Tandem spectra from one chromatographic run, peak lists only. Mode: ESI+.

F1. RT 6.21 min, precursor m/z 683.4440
|peak|m/z|height|
|:---|:---|:---|
|1|202.1724|796|
|2|227.1158|627|
|3|250.1209|1000|
|4|253.1359|678|
|5|275.0634|763|
|6|277.0077|712|
|7|279.2382|864|
|8|281.0070|661|
|9|292.1382|661|
|10|340.0204|678|
|11|347.1752|678|
|12|367.1937|678|
|13|432.5228|712|
|14|453.1313|729|
|15|456.7438|813|
|16|464.7925|864|
|17|484.1701|830|
|18|580.9388|779|
|19|590.2339|610|
|20|593.2938|813|
|21|629.3677|678|
|22|641.2386|712|
|23|642.3832|644|
|24|643.2712|779|
|25|666.4232|627|
|26|672.3242|712|
|27|672.8920|813|
|28|680.2534|712|

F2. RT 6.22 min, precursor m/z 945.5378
|peak|m/z|height|
|:---|:---|:---|
|1|133.1040|87|
|2|135.1167|71|
|3|179.0708|70|
|4|215.1808|73|
|5|257.2238|224|
|6|275.2430|81|
|7|283.0592|74|
|8|287.0623|86|
|9|315.0524|110|
|10|326.0667|70|
|11|335.0440|70|
|12|487.3112|70|
|13|497.2950|127|
|14|554.2545|103|
|15|557.2859|71|
|16|586.2861|71|
|17|651.2615|138|
|18|732.7537|81|
|19|905.5176|1000|
|20|905.6346|127|
|21|906.5175|368|
|22|907.5268|314|
|23|908.5295|97|
|24|928.5006|78|
|25|941.5059|83|
|26|942.5367|96|
|27|943.5396|131|
|28|943.9926|78|

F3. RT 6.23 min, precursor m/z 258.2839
|peak|m/z|height|
|:---|:---|:---|
|1|97.1366|470|
|2|108.0240|553|
|3|113.9638|529|
|4|120.9845|553|
|5|126.8598|447|
|6|133.0851|506|
|7|142.1620|459|
|8|151.0876|647|
|9|173.1310|494|
|10|176.1266|600|
|11|179.9674|423|
|12|194.9092|517|
|13|197.2223|470|
|14|201.8808|411|
|15|211.2077|682|
|16|217.1612|576|
|17|218.1272|612|
|18|229.1088|576|
|19|233.0870|541|
|20|239.0991|612|
|21|239.9831|506|
|22|240.2730|329|
|23|244.1199|623|
|24|256.2621|1000|
|25|256.2990|694|

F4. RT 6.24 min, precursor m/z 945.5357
|peak|m/z|height|
|:---|:---|:---|
|1|149.1344|130|
|2|204.1949|74|
|3|257.2283|344|
|4|258.2294|159|
|5|275.0565|92|
|6|303.0479|77|
|7|315.0510|141|
|8|317.0601|93|
|9|331.0447|79|
|10|341.0833|75|
|11|395.0420|86|
|12|447.2552|97|
|13|479.2426|97|
|14|529.3436|85|
|15|553.2653|91|
|16|555.1871|75|
|17|571.3014|111|
|18|573.2855|120|
|19|585.2603|81|
|20|591.2864|97|
|21|861.5309|77|
|22|880.5248|82|
|23|905.5110|1000|
|24|906.5158|637|
|25|907.5195|302|
|26|908.5038|125|
|27|923.5441|77|
|28|942.5363|110|

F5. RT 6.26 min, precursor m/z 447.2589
|peak|m/z|height|
|:---|:---|:---|
|1|54.9469|505|
|2|109.0974|1000|
|3|144.9758|485|
|4|145.0549|474|
|5|145.1005|474|
|6|166.0862|474|
|7|177.1660|546|
|8|203.1793|835|
|9|208.0636|474|
|10|212.0355|464|
|11|215.1069|495|
|12|215.1711|464|
|13|217.9917|526|
|14|246.0951|474|
|15|259.2461|495|
|16|286.1947|485|
|17|349.2118|495|
|18|351.1335|515|
|19|375.8240|474|
|20|381.2012|505|
|21|395.2207|464|
|22|398.3685|464|
|23|413.3353|753|
|24|427.7585|649|
|25|437.2658|474|
|26|439.2491|485|
|27|444.2841|969|
|28|445.2918|722|

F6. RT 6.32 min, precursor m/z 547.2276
|peak|m/z|height|
|:---|:---|:---|
|1|96.0844|310|
|2|119.0856|310|
|3|141.1296|437|
|4|167.0011|345|
|5|191.1464|394|
|6|191.1932|331|
|7|201.1609|324|
|8|213.0183|373|
|9|229.0337|366|
|10|234.9692|331|
|11|245.1241|373|
|12|266.9875|373|
|13|319.0115|352|
|14|351.1609|408|
|15|372.0000|352|
|16|450.1797|373|
|17|465.2489|416|
|18|469.2853|634|
|19|472.2967|317|
|20|474.2461|373|
|21|493.7692|401|
|22|495.2607|303|
|23|500.7770|338|
|24|504.2704|324|
|25|509.2896|753|
|26|510.2778|810|
|27|529.3598|514|
|28|547.2238|1000|

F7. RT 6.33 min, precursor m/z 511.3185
|peak|m/z|height|
|:---|:---|:---|
|1|189.0486|91|
|2|199.0482|124|
|3|235.0607|99|
|4|319.2249|73|
|5|329.1472|106|
|6|402.2602|76|
|7|443.2762|128|
|8|447.2527|71|
|9|453.2306|75|
|10|455.2740|94|
|11|461.7474|73|
|12|463.2660|73|
|13|465.2958|107|
|14|467.3167|139|
|15|468.3236|137|
|16|469.2958|256|
|17|472.7632|101|
|18|479.2958|82|
|19|483.2656|76|
|20|494.2734|130|
|21|499.3354|77|
|22|501.2533|76|
|23|503.7699|82|
|24|506.3106|267|
|25|507.2524|82|
|26|507.3277|493|
|27|508.3315|572|
|28|509.2886|1000|

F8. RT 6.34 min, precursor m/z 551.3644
|peak|m/z|height|
|:---|:---|:---|
|1|95.0853|45|
|2|151.1099|51|
|3|208.0529|41|
|4|217.0825|42|
|5|257.2279|60|
|6|288.9159|40|
|7|349.1907|43|
|8|399.0852|47|
|9|429.2473|44|
|10|447.8222|40|
|11|460.7333|42|
|12|463.2455|45|
|13|465.2567|93|
|14|467.3043|49|
|15|489.7704|55|
|16|495.7640|44|
|17|508.7809|43|
|18|509.2961|205|
|19|510.2891|96|
|20|511.3050|48|
|21|512.3043|51|
|22|513.3137|55|
|23|524.2180|43|
|24|528.2985|51|
|25|528.7710|43|
|26|535.2482|59|
|27|549.2170|50|
|28|551.3568|1000|

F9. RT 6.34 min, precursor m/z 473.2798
|peak|m/z|height|
|:---|:---|:---|
|1|93.0708|75|
|2|137.0648|100|
|3|149.1346|114|
|4|153.0553|75|
|5|169.0325|187|
|6|171.1312|76|
|7|197.0256|538|
|8|198.0293|129|
|9|199.0415|428|
|10|200.0455|177|
|11|217.1265|85|
|12|217.1998|76|
|13|241.1228|76|
|14|246.0991|79|
|15|257.2263|139|
|16|258.1417|84|
|17|259.2393|124|
|18|275.2419|105|
|19|277.0578|85|
|20|372.2495|76|
|21|411.2555|100|
|22|453.2691|99|
|23|456.2639|97|
|24|457.2884|97|
|25|470.2927|102|
|26|471.2905|97|
|27|471.3876|97|
|28|473.2736|1000|

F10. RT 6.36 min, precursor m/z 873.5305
|peak|m/z|height|
|:---|:---|:---|
|1|109.1018|185|
|2|139.0378|116|
|3|189.1593|147|
|4|203.1791|112|
|5|215.1825|143|
|6|227.1700|107|
|7|248.1326|122|
|8|257.2287|531|
|9|269.2294|116|
|10|271.1530|124|
|11|275.2397|130|
|12|293.2349|107|
|13|337.2154|114|
|14|339.2298|171|
|15|561.2488|151|
|16|562.2478|147|
|17|579.2575|467|
|18|580.2712|126|
|19|581.2679|112|
|20|833.5309|141|
|21|834.5005|124|
|22|855.5044|335|
|23|856.5065|198|
|24|857.5155|122|
|25|857.5263|152|
|26|859.5325|114|
|27|871.6927|110|
|28|873.5189|1000|

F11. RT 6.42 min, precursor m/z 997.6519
|peak|m/z|height|
|:---|:---|:---|
|1|183.1230|38|
|2|199.0770|40|
|3|212.1141|38|
|4|226.9477|40|
|5|230.1340|39|
|6|294.9341|40|
|7|358.1201|45|
|8|371.0402|41|
|9|378.0967|40|
|10|465.2915|135|
|11|467.3059|53|
|12|468.3067|42|
|13|472.1887|52|
|14|474.3015|50|
|15|484.2574|39|
|16|487.2446|41|
|17|509.2790|61|
|18|509.3547|43|
|19|511.3386|1000|
|20|512.3430|291|
|21|539.3130|39|
|22|555.2437|40|
|23|557.1729|38|
|24|570.2714|39|
|25|583.2700|59|
|26|583.3667|40|
|27|789.3563|39|
|28|821.4935|39|

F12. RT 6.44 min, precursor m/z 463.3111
|peak|m/z|height|
|:---|:---|:---|
|1|93.0707|444|
|2|111.0465|608|
|3|127.0348|619|
|4|137.1340|413|
|5|155.0644|413|
|6|161.1314|1000|
|7|173.0657|392|
|8|178.0894|392|
|9|186.8505|577|
|10|215.0549|413|
|11|218.1950|629|
|12|220.1013|402|
|13|220.8815|505|
|14|263.9680|392|
|15|293.1119|402|
|16|303.1563|464|
|17|316.9314|433|
|18|348.1608|423|
|19|367.2509|464|
|20|384.2830|402|
|21|385.2708|464|
|22|389.2146|402|
|23|397.2765|495|
|24|406.1692|464|
|25|424.2883|413|
|26|425.2779|433|
|27|430.2864|464|
|28|451.2945|485|

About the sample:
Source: Cyanobacteria
MS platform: maXis
Preparation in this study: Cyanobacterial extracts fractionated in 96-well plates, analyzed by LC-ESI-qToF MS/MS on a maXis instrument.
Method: LC-ESI-qToF MS/MS, maXis
Data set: Cyanobacteria
